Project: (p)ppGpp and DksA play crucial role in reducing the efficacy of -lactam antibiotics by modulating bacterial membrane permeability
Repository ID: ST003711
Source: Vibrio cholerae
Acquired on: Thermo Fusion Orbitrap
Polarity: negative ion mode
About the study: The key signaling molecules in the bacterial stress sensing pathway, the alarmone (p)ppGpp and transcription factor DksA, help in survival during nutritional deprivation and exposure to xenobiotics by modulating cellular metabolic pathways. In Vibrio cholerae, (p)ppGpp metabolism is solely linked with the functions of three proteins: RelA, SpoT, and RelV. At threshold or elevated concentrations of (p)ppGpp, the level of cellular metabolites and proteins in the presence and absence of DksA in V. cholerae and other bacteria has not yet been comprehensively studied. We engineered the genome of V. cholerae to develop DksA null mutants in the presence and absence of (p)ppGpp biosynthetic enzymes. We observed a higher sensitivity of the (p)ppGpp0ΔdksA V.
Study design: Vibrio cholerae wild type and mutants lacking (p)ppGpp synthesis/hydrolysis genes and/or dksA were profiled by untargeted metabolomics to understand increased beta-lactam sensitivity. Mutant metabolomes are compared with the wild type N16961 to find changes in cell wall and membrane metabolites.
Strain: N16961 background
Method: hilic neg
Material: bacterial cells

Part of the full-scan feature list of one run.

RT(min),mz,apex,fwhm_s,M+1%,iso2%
5.67,151.040,5.9e3,53,-,-
5.70,236.971,1.5e4,48,-,-
5.70,202.026,8.2e3,44,-,-
5.70,435.270,6.4e3,62,-,-
5.70,346.789,6.1e3,11,-,-
5.70,420.251,5.9e3,69,-,-
5.70,436.752,5.3e3,27,-,-
5.70,231.979,5.2e3,28,-,-
5.70,185.082,4.8e3,32,-,-
5.73,201.026,4.3e4,50,9,18
5.73,199.805,2.7e4,12,-,-
5.73,192.959,1.6e4,43,-,-
5.73,174.992,1.4e4,21,-,-
5.73,338.929,8.6e3,27,-,-
5.73,352.945,7.9e3,23,-,-
5.73,244.083,7.3e3,7,-,-
5.73,201.802,5.7e3,11,-,-
5.73,394.896,5.6e3,9,-,-
5.73,172.958,5.4e3,9,-,-
5.73,372.690,5.1e3,16,-,-
5.73,270.216,5.1e3,30,-,-
5.73,306.770,4.9e3,9,-,-
5.73,155.071,4.8e3,41,-,-
5.73,119.025,4.7e3,11,-,-
5.76,116.972,4.0e4,23,-,-
5.76,144.973,2.7e4,53,-,-
5.76,275.054,2.3e4,12,-,-
5.76,262.846,1.1e4,12,-,-
5.76,254.968,1.0e4,32,-,-
5.76,145.014,8.7e3,12,-,-
5.76,134.926,8.4e3,9,-,-
5.76,224.166,8.0e3,14,-,-
5.76,295.034,6.9e3,7,-,-
5.76,272.874,6.8e3,12,-,-
5.76,296.919,6.4e3,23,-,-
5.76,194.956,6.3e3,39,-,-
5.76,159.965,5.8e3,16,-,-
5.76,241.181,5.7e3,27,-,-
5.76,183.103,5.7e3,53,-,-
5.76,470.609,5.1e3,11,-,-
5.76,300.965,5.0e3,25,-,-
5.76,224.824,4.8e3,9,-,-
5.76,390.661,4.8e3,11,-,-
5.76,324.741,4.8e3,7,-,-
5.79,185.046,5.6e4,7,-,-
5.79,97.066,4.2e4,7,-,-
5.79,141.056,3.9e4,7,-,-
5.79,134.943,2.7e4,37,-,-
5.79,223.001,1.7e4,7,-,-
5.79,110.900,1.1e4,19,-,-
5.79,270.859,1.1e4,12,-,-
5.79,238.801,1.0e4,12,-,-
5.79,314.885,9.3e3,43,-,-
5.79,338.776,9.2e3,12,-,-
5.79,240.798,9.2e3,16,-,-
5.79,286.890,9.1e3,11,-,-
5.79,384.867,8.8e3,11,-,-
5.79,322.744,8.0e3,12,-,-
5.79,246.814,7.7e3,18,-,-
5.79,320.747,7.7e3,16,-,-
5.79,254.885,6.9e3,9,-,-
5.79,264.843,6.3e3,12,-,-
5.79,213.150,6.1e3,60,-,-
5.79,298.757,5.8e3,12,-,-
5.79,296.760,5.8e3,14,-,-
5.79,375.248,5.7e3,57,-,-
5.79,124.040,5.7e3,59,-,-
5.79,396.734,5.2e3,7,-,-
5.79,382.886,4.8e3,35,-,-
5.79,494.654,4.8e3,9,-,-
5.82,261.055,3.6e4,7,-,-
5.82,118.969,1.5e4,14,-,-
5.82,175.072,1.2e4,9,-,-
5.82,314.980,1.1e4,27,-,-
5.82,344.791,1.0e4,9,-,-
5.82,227.033,1.0e4,14,-,-
5.82,310.994,9.0e3,12,-,-
5.82,277.051,7.9e3,12,-,-
5.82,238.994,6.8e3,28,-,-
5.82,171.066,6.7e3,59,-,-
5.82,310.935,6.4e3,11,-,-
5.82,123.028,6.2e3,62,-,-
5.82,370.852,5.7e3,34,-,-
5.82,169.087,5.3e3,30,-,-
5.82,248.812,5.3e3,7,-,-
5.82,113.061,5.2e3,46,-,-
5.82,344.849,5.1e3,9,-,-
5.82,272.856,4.9e3,11,-,-
5.82,270.916,4.8e3,9,-,-
5.85,784.151,2.6e4,7,-,-
5.85,122.033,6.8e3,66,-,-
5.85,176.843,5.5e3,27,-,-
5.85,112.023,5.3e3,53,-,-
5.85,157.051,5.2e3,11,-,-
5.85,159.066,4.8e3,9,-,-
5.88,276.989,2.5e4,7,-,-
5.88,316.152,1.2e4,21,-,-
5.88,215.010,5.8e3,35,-,-
5.90,390.993,5.3e4,7,-,-
5.90,591.976,3.2e4,7,-,-
5.90,404.988,3.1e4,9,-,-
5.90,146.024,2.9e4,19,-,-
5.90,627.953,2.6e4,7,-,-
5.90,408.965,2.3e4,7,-,-
5.90,203.056,2.2e4,7,-,-
5.90,244.014,2.1e4,9,-,-
5.90,378.098,1.9e4,7,-,-
5.90,426.970,1.6e4,5,-,-
5.90,103.040,1.5e4,9,-,-
5.90,406.985,1.4e4,9,-,-
5.90,330.167,7.1e3,53,-,-
5.93,165.019,4.9e4,78,-,-
5.93,168.028,4.6e4,18,-,-
5.93,500.090,3.3e4,5,-,-
5.93,228.049,3.2e4,18,-,-
5.93,576.002,3.1e4,7,-,-
5.93,183.971,2.9e4,5,-,-
5.93,245.971,2.8e4,7,-,-
5.93,556.018,2.7e4,7,-,-
5.93,589.997,2.6e4,7,-,-
5.93,399.047,2.3e4,12,-,-
5.93,85.029,2.0e4,9,-,-
5.93,230.007,1.9e4,9,-,-
5.93,114.020,1.6e4,11,-,-
5.93,205.083,1.5e4,7,-,-
5.93,375.019,1.3e4,7,-,-
5.93,130.051,1.2e4,11,-,-
5.93,403.556,1.2e4,11,-,-
5.93,539.266,8.2e3,7,-,-
5.93,99.008,8.1e3,14,-,-
5.93,332.147,8.1e3,11,-,-
5.93,191.056,7.0e3,7,-,-
5.93,302.136,6.8e3,18,-,-
5.96,259.130,5.5e4,9,13,-
5.96,308.992,5.5e4,7,-,-
5.96,146.024,4.4e4,7,-,-
5.96,159.077,4.2e4,7,-,-
5.96,134.865,3.6e4,19,-,-
5.96,72.993,3.6e4,12,-,-
5.96,791.084,3.5e4,7,-,-
5.96,145.577,3.0e4,7,-,-
5.96,146.517,2.9e4,7,-,-
5.96,716.052,2.8e4,7,-,-
5.96,383.052,2.7e4,12,-,-
5.96,373.100,2.6e4,11,-,-
5.96,123.902,2.5e4,18,-,-
5.96,539.009,2.5e4,7,-,-
5.96,829.040,2.4e4,5,-,-
5.96,243.062,2.2e4,7,-,-
5.96,234.062,2.1e4,9,-,-
5.96,134.866,1.9e4,21,-,-
5.96,766.108,1.7e4,11,-,-
5.96,261.987,1.6e4,9,-,-
5.96,218.067,1.6e4,12,-,-
5.96,136.863,1.5e4,12,-,-
5.96,302.050,1.2e4,9,-,-
5.96,133.030,1.1e4,14,-,-
5.96,628.057,1.1e4,7,-,-
5.96,200.056,1.0e4,14,-,-
5.96,540.989,9.4e3,7,-,-
5.96,425.569,9.3e3,11,-,-
5.96,373.173,9.2e3,14,-,-
5.96,151.061,6.2e3,62,-,-
5.96,125.900,6.1e3,14,-,-
5.96,214.033,5.5e3,7,-,-
5.96,195.051,5.1e3,11,-,-
5.99,644.031,5.7e4,9,-,-
5.99,356.016,5.5e4,11,-,-
5.99,302.534,5.3e4,11,-,-
5.99,156.067,3.9e4,16,-,-
5.99,352.997,2.6e4,12,-,-
5.99,281.969,2.5e4,12,-,-
5.99,181.986,2.5e4,12,-,-
5.99,132.607,2.4e4,9,-,-
5.99,749.133,2.2e4,9,-,-
5.99,541.025,1.7e4,9,-,-
5.99,355.979,1.6e4,11,-,-
5.99,354.994,1.6e4,19,-,-
5.99,358.144,1.6e4,9,-,-
5.99,391.956,1.4e4,12,-,-
5.99,94.066,1.4e4,7,-,-
5.99,338.026,1.3e4,7,-,-
5.99,161.057,1.1e4,7,-,-
5.99,340.042,8.5e3,7,-,-
5.99,304.015,7.2e3,9,-,-
6.02,331.948,2.0e4,7,-,-
6.02,717.295,1.9e4,9,-,-
6.02,133.029,1.6e4,21,-,-
6.02,248.078,1.6e4,9,-,-
6.02,304.992,1.5e4,5,-,-
6.02,646.258,1.4e4,9,-,-
6.02,132.997,1.2e4,16,-,-
6.02,393.971,1.2e4,12,-,-
6.02,351.998,6.1e3,12,-,-
6.05,344.040,3.4e4,9,-,-
6.05,133.033,2.7e4,14,-,-
6.05,603.004,2.1e4,7,-,-
6.05,186.017,2.0e4,7,-,-
6.05,415.184,6.2e3,9,-,-
6.05,175.025,5.9e3,11,-,-
